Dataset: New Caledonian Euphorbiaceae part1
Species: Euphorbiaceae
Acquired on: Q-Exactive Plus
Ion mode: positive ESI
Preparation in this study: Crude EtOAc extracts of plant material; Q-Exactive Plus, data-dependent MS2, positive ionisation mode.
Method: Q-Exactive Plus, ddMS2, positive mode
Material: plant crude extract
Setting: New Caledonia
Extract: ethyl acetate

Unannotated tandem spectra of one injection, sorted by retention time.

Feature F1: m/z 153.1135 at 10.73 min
| m/z | rel. int. |
|---|---|
| 153.113 | 999 |
| 112.087 | 730 |
| 136.087 | 557 |
| 95.061 | 292 |
| 111.092 | 269 |
| 70.066 | 149 |
| 110.071 | 135 |
| 109.076 | 120 |
| 97.076 | 110 |
| 59.061 | 109 |
| 68.050 | 105 |
| 85.077 | 104 |
| 111.080 | 95 |
| 71.061 | 83 |
| 135.092 | 82 |
| 126.103 | 68 |
| 83.061 | 52 |
| 56.050 | 49 |
| 122.071 | 28 |
| 94.065 | 25 |
| 58.066 | 24 |
| 113.095 | 23 |
| 84.081 | 21 |
| 124.087 | 21 |
| 96.081 | 21 |
| 72.081 | 21 |
| 137.107 | 18 |
| 111.067 | 18 |
| 135.082 | 18 |
| 84.056 | 18 |
| 72.045 | 17 |
| 81.045 | 16 |
| 81.070 | 15 |
| 96.056 | 15 |
| 69.045 | 15 |
| 55.055 | 14 |

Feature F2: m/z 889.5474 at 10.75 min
| m/z | rel. int. |
|---|---|
| 533.218 | 999 |
| 561.214 | 204 |
| 505.223 | 183 |
| 593.240 | 178 |
| 517.224 | 163 |
| 487.211 | 151 |
| 534.221 | 138 |
| 63.977 | 108 |
| 551.228 | 77 |
| 611.248 | 58 |
| 69.070 | 52 |
| 515.205 | 51 |
| 543.205 | 50 |
| 550.217 | 48 |
| 477.186 | 47 |
| 549.214 | 47 |
| 523.240 | 46 |
| 489.226 | 41 |
| 506.226 | 41 |
| 562.217 | 30 |
| 518.223 | 29 |
| 461.196 | 29 |
| 97.102 | 27 |
| 552.237 | 24 |
| 459.219 | 23 |
| 504.216 | 16 |
| 521.213 | 14 |
| 579.224 | 14 |
| 83.086 | 14 |
| 594.238 | 14 |
| 71.086 | 14 |
| 538.225 | 13 |
| 610.232 | 12 |
| 488.191 | 11 |

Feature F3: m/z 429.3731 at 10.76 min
| m/z | rel. int. |
|---|---|
| 165.091 | 999 |
| 57.071 | 141 |
| 205.122 | 140 |
| 163.112 | 138 |
| 177.091 | 137 |
| 71.086 | 126 |
| 191.107 | 125 |
| 164.083 | 114 |
| 149.096 | 93 |
| 85.102 | 72 |
| 81.070 | 66 |
| 95.086 | 64 |
| 311.296 | 59 |
| 175.112 | 57 |
| 219.138 | 50 |
| 166.094 | 47 |
| 109.101 | 43 |
| 69.070 | 39 |
| 137.096 | 32 |
| 159.117 | 28 |
| 177.127 | 28 |
| 187.112 | 27 |
| 83.086 | 25 |
| 173.132 | 24 |
| 201.127 | 15 |
| 139.075 | 14 |
| 233.151 | 14 |
| 123.117 | 13 |
| 215.143 | 13 |
| 135.081 | 12 |
| 93.070 | 12 |
| 173.097 | 11 |
| 107.086 | 10 |
| 55.055 | 10 |

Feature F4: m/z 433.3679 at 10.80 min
| m/z | rel. int. |
|---|---|
| 139.075 | 999 |
| 167.070 | 832 |
| 165.091 | 668 |
| 69.070 | 625 |
| 99.044 | 546 |
| 83.086 | 540 |
| 71.086 | 510 |
| 111.081 | 498 |
| 57.071 | 490 |
| 95.086 | 473 |
| 155.070 | 357 |
| 109.101 | 341 |
| 85.102 | 302 |
| 97.102 | 242 |
| 81.070 | 231 |
| 415.358 | 229 |
| 107.086 | 212 |
| 123.081 | 197 |
| 127.039 | 194 |
| 111.117 | 107 |
| 140.078 | 90 |
| 405.372 | 88 |
| 151.075 | 83 |
| 55.055 | 82 |
| 159.116 | 80 |
| 121.101 | 79 |
| 137.096 | 75 |
| 123.117 | 66 |
| 157.011 | 59 |
| 109.065 | 58 |
| 177.129 | 57 |
| 97.065 | 56 |
| 113.060 | 54 |
| 153.092 | 52 |
| 177.061 | 51 |
| 196.810 | 51 |

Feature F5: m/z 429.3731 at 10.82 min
| m/z | rel. int. |
|---|---|
| 165.091 | 999 |
| 163.112 | 168 |
| 57.071 | 158 |
| 71.086 | 148 |
| 205.122 | 135 |
| 164.083 | 128 |
| 191.107 | 115 |
| 177.091 | 104 |
| 149.096 | 103 |
| 85.102 | 82 |
| 95.086 | 75 |
| 311.294 | 61 |
| 175.112 | 58 |
| 109.101 | 54 |
| 219.138 | 51 |
| 166.094 | 47 |
| 81.070 | 42 |
| 173.132 | 39 |
| 201.128 | 37 |
| 177.128 | 36 |
| 187.112 | 36 |
| 69.070 | 20 |
| 137.096 | 19 |
| 189.128 | 19 |
| 215.144 | 15 |
| 429.376 | 15 |
| 159.117 | 15 |
| 233.153 | 15 |
| 83.086 | 14 |
| 179.107 | 14 |
| 97.102 | 13 |
| 67.055 | 13 |
| 135.081 | 12 |
| 151.076 | 11 |
| 145.101 | 10 |
| 297.217 | 10 |

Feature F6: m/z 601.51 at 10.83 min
| m/z | rel. int. |
|---|---|
| 165.091 | 999 |
| 164.083 | 252 |
| 166.094 | 249 |
| 205.123 | 127 |
| 446.375 | 93 |
| 69.071 | 78 |
| 206.126 | 50 |
| 83.086 | 49 |
| 95.086 | 42 |
| 203.107 | 42 |
| 81.070 | 40 |
| 447.379 | 38 |
| 149.096 | 35 |
| 177.091 | 34 |
| 191.106 | 34 |
| 57.071 | 33 |
| 55.055 | 31 |
| 428.364 | 29 |
| 97.102 | 29 |
| 109.102 | 28 |
| 204.110 | 25 |
| 137.096 | 24 |
| 71.086 | 24 |
| 173.154 | 23 |
| 189.092 | 20 |
| 136.088 | 20 |
| 175.112 | 18 |
| 219.138 | 17 |
| 167.097 | 17 |
| 163.112 | 16 |
| 192.110 | 16 |
| 93.070 | 15 |
| 429.367 | 15 |
| 70.074 | 15 |
| 67.055 | 14 |
| 85.102 | 13 |

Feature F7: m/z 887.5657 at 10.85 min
| m/z | rel. int. |
|---|---|
| 827.546 | 999 |
| 887.563 | 735 |
| 593.276 | 617 |
| 533.254 | 550 |
| 473.233 | 353 |
| 459.217 | 348 |
| 575.264 | 322 |
| 828.549 | 291 |
| 515.245 | 238 |
| 487.248 | 226 |
| 531.236 | 186 |
| 809.529 | 164 |
| 461.231 | 163 |
| 534.255 | 147 |
| 547.267 | 145 |
| 517.255 | 121 |
| 460.223 | 120 |
| 594.276 | 119 |
| 592.267 | 117 |
| 503.240 | 108 |
| 799.547 | 104 |
| 519.237 | 94 |
| 576.269 | 54 |
| 516.248 | 54 |
| 827.399 | 47 |
| 591.261 | 45 |
| 559.233 | 44 |
| 810.532 | 42 |
| 474.236 | 38 |
| 549.243 | 32 |
| 270.262 | 27 |
| 95.086 | 27 |
| 535.268 | 26 |
| 250.059 | 25 |
| 209.242 | 24 |
| 349.343 | 24 |

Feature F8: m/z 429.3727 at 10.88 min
| m/z | rel. int. |
|---|---|
| 165.091 | 999 |
| 57.071 | 184 |
| 205.122 | 151 |
| 191.107 | 147 |
| 163.111 | 134 |
| 177.090 | 132 |
| 71.086 | 126 |
| 164.083 | 95 |
| 149.096 | 91 |
| 219.138 | 66 |
| 85.102 | 66 |
| 81.070 | 65 |
| 311.293 | 64 |
| 175.111 | 51 |
| 95.086 | 49 |
| 69.070 | 42 |
| 109.102 | 38 |
| 166.094 | 25 |
| 159.117 | 22 |
| 233.154 | 21 |
| 187.112 | 21 |
| 137.096 | 20 |
| 93.070 | 20 |
| 139.075 | 19 |
| 173.132 | 18 |
| 201.127 | 17 |
| 55.055 | 16 |
| 83.086 | 15 |
| 107.085 | 15 |
| 111.117 | 14 |
| 177.127 | 14 |
| 173.095 | 13 |
| 131.086 | 12 |
| 119.086 | 11 |
| 205.805 | 11 |
| 137.132 | 11 |

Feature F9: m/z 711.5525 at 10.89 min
| m/z | rel. int. |
|---|---|
| 711.559 | 999 |
| 95.086 | 53 |
| 291.694 | 51 |
| 612.484 | 48 |
| 666.620 | 44 |
| 83.945 | 44 |
| 165.090 | 40 |

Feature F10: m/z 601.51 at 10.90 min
| m/z | rel. int. |
|---|---|
| 165.091 | 999 |
| 164.083 | 251 |
| 166.094 | 244 |
| 205.122 | 115 |
| 69.070 | 74 |
| 203.107 | 56 |
| 81.070 | 49 |
| 206.126 | 47 |
| 446.374 | 46 |
| 177.091 | 41 |
| 83.086 | 41 |
| 97.102 | 39 |
| 57.071 | 39 |
| 95.086 | 38 |
| 189.091 | 36 |
| 191.106 | 33 |
| 447.379 | 30 |
| 173.154 | 30 |
| 149.096 | 29 |
| 428.364 | 28 |
| 109.101 | 26 |
| 204.110 | 17 |
| 167.097 | 16 |
| 93.070 | 16 |
| 55.055 | 14 |
| 71.086 | 14 |
| 175.112 | 14 |
| 89.060 | 12 |
| 135.116 | 11 |
| 85.102 | 11 |
| 163.111 | 10 |

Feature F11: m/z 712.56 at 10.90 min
| m/z | rel. int. |
|---|---|
| 712.559 | 999 |
| 160.200 | 68 |
| 229.196 | 68 |
| 70.071 | 66 |

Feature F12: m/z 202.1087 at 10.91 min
| m/z | rel. int. |
|---|---|
| 161.082 | 999 |
| 120.056 | 142 |
| 202.109 | 113 |
| 93.045 | 69 |
| 179.093 | 55 |
| 121.064 | 51 |
| 79.030 | 48 |
| 134.071 | 43 |
| 162.088 | 38 |
| 119.060 | 30 |
| 68.050 | 29 |
| 175.098 | 25 |
| 132.967 | 13 |
| 95.061 | 13 |
| 114.956 | 11 |
| 160.087 | 11 |
| 159.116 | 10 |

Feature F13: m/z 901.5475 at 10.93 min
| m/z | rel. int. |
|---|---|
| 545.218 | 999 |
| 573.213 | 272 |
| 499.212 | 249 |
| 517.223 | 238 |
| 529.224 | 233 |
| 546.222 | 206 |
| 605.240 | 129 |
| 555.202 | 76 |
| 563.228 | 61 |
| 69.071 | 58 |
| 574.218 | 57 |
| 518.229 | 56 |
| 530.229 | 54 |
| 473.190 | 52 |
| 500.210 | 51 |
| 535.236 | 49 |
| 527.211 | 46 |
| 562.216 | 40 |
| 561.213 | 34 |
| 501.226 | 32 |
| 606.241 | 32 |
| 83.086 | 28 |
| 71.086 | 25 |
| 577.242 | 23 |
| 528.210 | 22 |
| 487.209 | 21 |
| 823.506 | 20 |
| 564.232 | 20 |
| 516.213 | 13 |
| 556.205 | 13 |
| 97.102 | 12 |
| 486.203 | 11 |
| 471.217 | 11 |
| 623.249 | 11 |
| 499.142 | 10 |
| 536.237 | 10 |

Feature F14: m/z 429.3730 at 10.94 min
| m/z | rel. int. |
|---|---|
| 165.091 | 999 |
| 57.071 | 160 |
| 163.112 | 134 |
| 71.086 | 130 |
| 205.122 | 121 |
| 191.107 | 117 |
| 177.091 | 116 |
| 149.096 | 109 |
| 164.083 | 106 |
| 311.295 | 85 |
| 95.086 | 76 |
| 85.102 | 74 |
| 81.070 | 65 |
| 219.138 | 58 |
| 166.095 | 52 |
| 175.112 | 52 |
| 69.070 | 50 |
| 109.102 | 26 |
| 121.101 | 23 |
| 177.127 | 21 |
| 83.086 | 21 |
| 187.112 | 20 |
| 201.127 | 19 |
| 137.096 | 18 |
| 135.081 | 18 |
| 139.075 | 16 |
| 189.127 | 14 |
| 215.143 | 13 |
| 159.117 | 12 |
| 203.107 | 12 |
| 107.086 | 12 |
| 222.104 | 11 |
| 164.115 | 11 |
| 123.117 | 11 |
| 162.801 | 10 |
| 53.932 | 10 |

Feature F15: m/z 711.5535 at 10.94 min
| m/z | rel. int. |
|---|---|
| 711.557 | 999 |
| 482.369 | 103 |
| 189.091 | 71 |
| 693.546 | 59 |
| 481.360 | 56 |
| 639.647 | 52 |
| 93.070 | 45 |
| 74.952 | 43 |
| 52.015 | 38 |

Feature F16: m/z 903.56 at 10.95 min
| m/z | rel. int. |
|---|---|
| 546.222 | 999 |
| 545.219 | 553 |
| 547.222 | 294 |
| 574.217 | 263 |
| 518.227 | 258 |
| 500.218 | 255 |
| 530.228 | 220 |
| 529.223 | 173 |
| 517.224 | 162 |
| 499.213 | 161 |
| 573.213 | 147 |
| 606.239 | 115 |
| 519.235 | 108 |
| 501.227 | 104 |
| 575.213 | 83 |
| 556.207 | 81 |
| 531.231 | 78 |
| 69.071 | 72 |
| 528.213 | 64 |
| 536.239 | 61 |
| 563.225 | 58 |
| 460.226 | 58 |
| 605.241 | 55 |
| 502.237 | 51 |
| 83.086 | 49 |
| 607.242 | 48 |
| 474.197 | 39 |
| 564.237 | 39 |
| 459.215 | 37 |
| 492.260 | 37 |
| 555.201 | 36 |
| 548.227 | 35 |
| 472.220 | 33 |
| 473.198 | 33 |
| 535.232 | 31 |
| 527.207 | 31 |

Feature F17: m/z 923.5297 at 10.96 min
| m/z | rel. int. |
|---|---|
| 551.205 | 999 |
| 595.195 | 226 |
| 552.209 | 201 |
| 667.459 | 82 |
| 569.215 | 81 |
| 645.232 | 74 |
| 627.220 | 53 |
| 601.247 | 51 |
| 596.198 | 48 |
| 333.202 | 47 |
| 531.235 | 46 |
| 586.213 | 45 |
| 585.209 | 41 |
| 523.209 | 33 |
| 81.070 | 29 |
| 317.207 | 29 |
| 627.451 | 27 |
| 95.086 | 27 |
| 547.232 | 26 |
| 525.226 | 26 |
| 583.232 | 16 |
| 559.234 | 15 |
| 351.216 | 15 |
| 629.470 | 15 |
| 515.242 | 14 |
| 67.055 | 14 |
| 554.191 | 14 |
| 93.070 | 14 |
| 613.203 | 12 |
| 572.201 | 12 |
| 611.464 | 12 |

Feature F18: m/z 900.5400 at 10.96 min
| m/z | rel. int. |
|---|---|
| 545.219 | 999 |
| 517.224 | 308 |
| 573.213 | 276 |
| 499.213 | 226 |
| 529.224 | 225 |
| 605.240 | 128 |
| 561.214 | 98 |
| 555.203 | 76 |
| 535.235 | 59 |
| 563.229 | 53 |
| 527.208 | 51 |
| 562.219 | 48 |
| 473.193 | 46 |
| 69.070 | 42 |
| 501.236 | 40 |
| 593.241 | 33 |
| 516.214 | 32 |
| 577.244 | 29 |
| 621.234 | 27 |
| 500.181 | 25 |
| 515.208 | 25 |
| 471.220 | 25 |
| 63.954 | 25 |
| 518.233 | 24 |
| 83.086 | 22 |
| 489.189 | 20 |
| 97.102 | 18 |
| 489.233 | 17 |
| 623.251 | 17 |
| 71.086 | 16 |
| 503.205 | 15 |
| 564.238 | 15 |
| 486.204 | 15 |
| 595.257 | 15 |
| 823.517 | 14 |
| 533.217 | 12 |

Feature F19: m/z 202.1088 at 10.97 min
| m/z | rel. int. |
|---|---|
| 161.082 | 999 |
| 120.056 | 173 |
| 202.109 | 136 |
| 93.045 | 64 |
| 179.093 | 58 |
| 79.030 | 55 |
| 162.087 | 48 |
| 134.071 | 46 |
| 121.063 | 46 |
| 114.957 | 32 |
| 119.061 | 30 |
| 68.050 | 17 |
| 107.061 | 16 |
| 145.101 | 15 |
| 92.050 | 14 |
| 132.967 | 12 |
| 96.045 | 12 |
| 175.098 | 11 |
| 66.034 | 10 |

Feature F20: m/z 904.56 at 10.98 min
| m/z | rel. int. |
|---|---|
| 546.222 | 999 |
| 547.224 | 968 |
| 545.219 | 344 |
| 575.219 | 273 |
| 500.217 | 272 |
| 519.232 | 253 |
| 530.226 | 251 |
| 518.227 | 246 |
| 501.223 | 245 |
| 574.216 | 244 |
| 531.231 | 226 |
| 548.227 | 208 |
| 529.220 | 157 |
| 499.212 | 143 |
| 607.244 | 138 |
| 517.224 | 113 |
| 606.238 | 101 |
| 520.240 | 90 |
| 502.234 | 89 |
| 557.208 | 83 |
| 573.212 | 81 |
| 69.071 | 77 |
| 576.220 | 70 |
| 556.206 | 68 |
| 564.232 | 65 |
| 503.240 | 65 |
| 460.226 | 63 |
| 532.235 | 61 |
| 528.209 | 59 |
| 536.238 | 57 |
| 474.193 | 55 |
| 565.235 | 54 |
| 537.242 | 53 |
| 475.200 | 50 |
| 490.244 | 43 |
| 492.247 | 41 |

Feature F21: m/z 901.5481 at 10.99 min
| m/z | rel. int. |
|---|---|
| 545.219 | 999 |
| 573.213 | 276 |
| 499.213 | 254 |
| 529.224 | 238 |
| 517.224 | 233 |
| 546.222 | 211 |
| 605.240 | 119 |
| 555.203 | 87 |
| 518.228 | 72 |
| 527.208 | 56 |
| 535.235 | 56 |
| 574.217 | 55 |
| 530.228 | 51 |
| 563.229 | 49 |
| 500.214 | 48 |
| 473.193 | 45 |
| 501.236 | 43 |
| 69.070 | 43 |
| 562.219 | 43 |
| 561.213 | 37 |
| 83.086 | 28 |
| 516.215 | 27 |
| 471.220 | 25 |
| 577.243 | 24 |
| 97.102 | 22 |
| 71.086 | 20 |
| 564.236 | 19 |
| 536.235 | 19 |
| 489.190 | 19 |
| 556.206 | 18 |
| 489.230 | 17 |
| 823.514 | 16 |
| 606.242 | 16 |
| 486.205 | 16 |
| 528.215 | 15 |
| 514.198 | 14 |
